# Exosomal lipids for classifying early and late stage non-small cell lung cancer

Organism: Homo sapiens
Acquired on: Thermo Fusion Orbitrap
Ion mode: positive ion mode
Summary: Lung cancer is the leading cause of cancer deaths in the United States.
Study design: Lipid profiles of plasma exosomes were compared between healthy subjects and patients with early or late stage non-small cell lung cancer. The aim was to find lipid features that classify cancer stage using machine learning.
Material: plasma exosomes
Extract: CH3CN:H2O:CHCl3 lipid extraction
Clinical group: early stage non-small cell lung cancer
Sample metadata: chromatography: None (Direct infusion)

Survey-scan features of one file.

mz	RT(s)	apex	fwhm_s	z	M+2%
802.688	204	7.4e4	86	-	-
811.669	210	3.7e5	151	-	-
321.315	210	3.4e5	151	1	-
282.204	210	3.2e5	151	-	-
772.585	210	2.1e5	145	-	-
786.656	210	1.5e5	145	-	-
692.625	210	1.5e5	145	-	-
878.729	210	1.3e5	151	-	-
373.098	210	1.2e5	140	-	-
903.741	210	1.2e5	151	-	-
547.403	210	9.6e4	113	-	-
521.343	210	9.4e4	91	-	-
745.594	210	7.3e4	87	-	-
811.561	210	6.6e4	54	-	-
881.757	215	3.0e5	92	-	-
355.070	215	1.8e5	151	-	-
383.400	215	7.1e4	102	-	-
240.152	215	6.8e4	65	-	-
696.577	220	1.2e5	146	-	-
797.625	220	1.1e5	135	-	-
670.650	220	1.0e5	135	-	-
730.594	220	8.7e4	129	-	-
280.097	226	1.1e5	145	-	-
540.535	226	7.5e4	108	-	-
732.610	231	1.5e5	140	-	-
746.606	231	1.3e5	145	-	-
845.742	231	1.0e5	102	-	-
279.159	236	3.4e5	145	-	-
904.833	236	2.3e5	151	1	-
822.755	236	2.1e5	151	-	-
742.575	236	1.7e5	145	-	-
757.622	236	9.1e4	102	-	-
927.820	236	8.8e4	102	-	-
611.184	236	8.5e4	32	-	-
566.889	242	6.0e5	135	-	-
203.081	242	5.9e5	157	-	-
498.901	242	5.1e5	102	-	-
881.757	242	3.2e5	59	-	-
702.864	242	2.9e5	135	-	-
877.726	242	2.6e5	151	-	-
1194.818	242	2.5e5	151	1	-
770.851	242	1.8e5	108	-	-
261.185	242	1.6e5	145	-	-
838.838	242	1.6e5	113	-	-
821.742	242	1.4e5	140	-	-
674.593	242	1.4e5	151	-	-
283.282	242	1.2e5	140	-	-
801.553	242	1.1e5	135	-	-
906.710	242	1.1e5	75	-	-
692.835	242	9.2e4	43	-	-
671.574	247	1.2e6	151	-	-
430.914	247	4.8e5	145	-	-
634.876	247	4.3e5	140	-	-
695.574	247	2.2e5	151	-	-
814.623	247	1.6e5	145	-	-
252.159	247	1.0e5	130	-	-
431.388	247	9.1e4	124	-	-
529.399	253	9.2e5	151	-	-
279.093	253	5.0e5	151	-	-
834.601	253	4.3e5	151	-	-
787.669	253	3.3e5	151	-	-
520.340	253	3.0e5	145	-	-
337.235	253	3.0e5	145	-	-
836.616	253	2.4e5	65	-	-
537.535	253	2.3e5	145	-	-
502.316	253	1.8e5	145	-	-
665.461	253	1.8e5	145	-	-
735.573	253	1.6e5	151	-	-
644.625	253	1.5e5	145	-	-
790.623	253	1.3e5	145	-	-
830.567	253	1.1e5	145	-	-
235.206	253	1.1e5	136	-	-
1330.068	253	1.1e5	227	-	-
520.421	253	1.0e5	81	-	-
386.238	253	9.2e4	48	-	-
173.449	258	1.9e5	59	-	-
217.084	258	1.7e5	102	-	-
770.606	258	1.5e5	140	-	-
372.101	258	1.4e5	151	-	-
437.374	258	1.4e5	151	-	-
833.586	258	1.3e5	140	-	-
410.472	258	1.0e5	81	-	-
362.330	258	9.9e4	145	-	-
358.308	258	9.5e4	65	-	-
852.793	258	9.2e4	140	-	-
905.757	263	1.6e5	151	-	-
564.447	263	1.4e5	86	-	-
907.773	263	1.2e5	145	-	-
299.162	263	1.1e5	140	-	-
835.666	263	1.0e5	140	-	-
854.584	263	9.9e4	145	-	-
692.406	263	8.7e4	59	-	-
923.789	263	8.6e4	140	-	-
227.164	263	8.5e4	65	-	-
299.306	263	7.8e4	54	-	-
338.342	269	1.9e7	48	1	3
758.569	269	1.2e7	151	1	8
666.618	269	8.3e6	145	-	-
760.585	269	5.2e6	151	1	9
784.585	269	4.2e6	151	1	9
874.786	269	2.9e6	151	1	14
810.601	269	2.6e6	151	1	-
668.634	269	2.2e6	145	1	13
876.801	269	2.1e6	151	1	15
754.617	269	2.0e6	151	1	-
663.454	269	2.0e6	145	1	-
369.352	269	1.9e6	151	1	-
783.573	269	1.6e6	151	1	-
315.253	269	1.6e6	151	-	-
344.228	269	1.1e6	102	1	-
642.618	269	1.1e6	151	1	-
848.770	269	1.1e6	32	1	14
788.616	269	9.4e5	151	-	-
228.196	269	9.2e5	145	1	-
668.625	269	9.2e5	151	-	-
902.817	269	8.1e5	145	-	-
354.337	269	7.4e5	22	-	-
314.305	269	6.8e5	145	1	-
846.755	269	6.2e5	151	1	-
496.340	269	6.1e5	151	1	-
898.786	269	5.7e5	151	-	-
408.308	269	5.6e5	151	-	-
829.799	269	5.6e5	145	-	-
691.622	269	5.3e5	151	-	-
809.588	269	5.1e5	151	-	-
879.741	269	4.8e5	151	-	-
778.590	269	4.6e5	145	1	-
640.603	269	4.5e5	151	1	-
244.191	269	4.1e5	145	-	-
304.285	269	3.9e5	86	-	-
678.479	269	3.8e5	145	-	-
366.373	269	3.8e5	151	1	-
590.426	269	3.3e5	145	-	-
343.295	269	3.2e5	145	-	-
752.607	269	3.0e5	151	-	-
896.770	269	2.6e5	145	1	-
733.557	269	2.6e5	151	-	-
376.319	269	2.5e5	27	-	-
654.640	269	2.4e5	145	-	-
286.310	269	2.3e5	145	-	-
835.604	269	2.3e5	151	-	-
352.321	269	2.3e5	145	-	-
664.603	269	2.3e5	145	-	-
502.374	269	2.2e5	145	-	-
447.347	269	2.2e5	145	-	-
815.700	269	2.1e5	145	-	-
924.801	269	2.1e5	145	1	-
302.269	269	2.0e5	59	-	-
250.178	269	2.0e5	145	-	-
723.661	269	2.0e5	145	-	-
330.300	269	1.9e5	145	-	-
701.559	269	1.9e5	145	-	-
604.354	269	1.9e5	91	-	-
795.609	269	1.7e5	145	-	-
302.196	269	1.7e5	145	-	-
593.598	269	1.7e5	145	-	-
677.685	269	1.7e5	145	-	-
692.634	269	1.7e5	145	-	-
472.275	269	1.7e5	108	-	-
744.590	269	1.6e5	145	-	-
853.726	269	1.6e5	151	-	-
440.410	269	1.6e5	145	-	-
904.824	269	1.4e5	145	-	-
372.347	269	1.4e5	135	-	-
167.070	269	1.3e5	135	-	-
226.180	269	1.2e5	145	-	-
932.726	269	1.2e5	43	-	-
930.848	269	1.2e5	145	-	-
652.412	269	1.2e5	91	-	-
566.570	269	1.1e5	145	-	-
298.274	269	1.1e5	75	-	-
427.226	269	1.1e5	145	-	-
626.608	269	1.1e5	145	-	-
240.232	269	1.0e5	145	-	-
818.723	269	1.0e5	135	-	-
414.321	269	9.8e4	43	-	-
512.504	269	9.5e4	135	-	-
1317.215	269	8.5e4	54	-	-
195.102	274	7.1e6	108	1	-
288.290	274	6.5e6	140	1	-
680.480	274	6.3e6	145	1	9
244.263	274	4.1e6	91	1	-
270.279	274	3.0e6	145	1	-
286.274	274	2.2e6	145	1	-
316.321	274	1.8e6	140	1	-
764.574	274	1.5e6	140	1	12
272.295	274	1.5e6	86	1	-
872.770	274	1.3e6	151	-	-
388.254	274	1.3e6	97	1	-
780.551	274	1.1e6	145	1	-
432.280	274	1.1e6	97	1	-
369.384	274	1.0e6	48	1	-
806.570	274	9.9e5	151	1	-
476.307	274	9.3e5	91	1	-
411.431	274	9.2e5	65	1	-
900.801	274	9.1e5	32	1	-
750.559	274	8.3e5	140	1	14
736.543	274	7.7e5	140	1	-
298.310	274	7.5e5	145	1	-
258.279	274	7.5e5	145	1	-
